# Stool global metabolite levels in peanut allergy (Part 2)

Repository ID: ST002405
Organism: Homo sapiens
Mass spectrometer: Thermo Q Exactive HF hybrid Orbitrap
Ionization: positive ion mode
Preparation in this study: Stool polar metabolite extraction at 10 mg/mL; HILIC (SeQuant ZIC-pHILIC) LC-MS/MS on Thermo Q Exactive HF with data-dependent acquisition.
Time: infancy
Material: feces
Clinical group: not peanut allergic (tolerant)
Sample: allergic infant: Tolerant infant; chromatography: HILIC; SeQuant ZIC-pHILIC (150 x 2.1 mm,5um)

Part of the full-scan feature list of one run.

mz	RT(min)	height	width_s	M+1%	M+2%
86.3535	14.66	1.6e5	13	-	-
107.8650	14.66	1.6e5	20	-	-
195.0643	14.66	1.4e5	17	-	-
70.6881	14.66	1.2e5	16	-	-
300.3397	14.68	3.3e5	6	-	-
210.1318	14.70	6.9e5	14	-	-
212.0272	14.70	2.9e5	32	-	-
215.1467	14.70	1.7e5	10	-	-
210.1324	14.72	7.7e5	20	-	-
236.1834	14.72	7.3e5	62	-	-
235.1246	14.74	2.8e5	6	-	-
152.1284	14.74	2.4e5	7	-	-
125.0710	14.76	4.0e5	18	-	-
104.0712	14.76	2.9e5	16	-	-
266.1856	14.76	1.3e5	7	-	-
212.1762	14.78	2.2e5	13	-	-
236.1841	14.81	5.8e5	46	-	-
144.1024	14.81	3.8e5	20	-	-
168.0295	14.81	3.1e5	23	-	-
97.9920	14.81	2.2e5	10	-	-
216.6318	14.81	1.6e5	7	-	-
202.2279	14.81	1.5e5	6	-	-
354.2841	14.81	1.3e5	23	-	-
146.1178	14.81	1.2e5	6	-	-
171.1131	14.83	2.9e5	47	-	-
171.1495	14.83	2.7e5	11	-	-
123.0405	14.83	1.7e5	11	-	-
84.0812	14.83	1.7e5	6	-	-
213.0870	14.83	1.6e5	16	-	-
98.0602	14.83	1.4e5	5	-	-
180.1596	14.83	1.3e5	30	-	-
226.1897	14.85	2.7e5	9	-	-
226.0327	14.85	2.5e5	8	-	-
163.1332	14.85	2.5e5	25	-	-
212.1709	14.85	2.5e5	9	-	-
81.0535	14.85	2.3e5	46	-	-
212.0284	14.85	2.3e5	9	-	-
131.1184	14.85	2.1e5	10	-	-
208.1543	14.85	1.9e5	14	-	-
211.4642	14.85	1.8e5	10	-	-
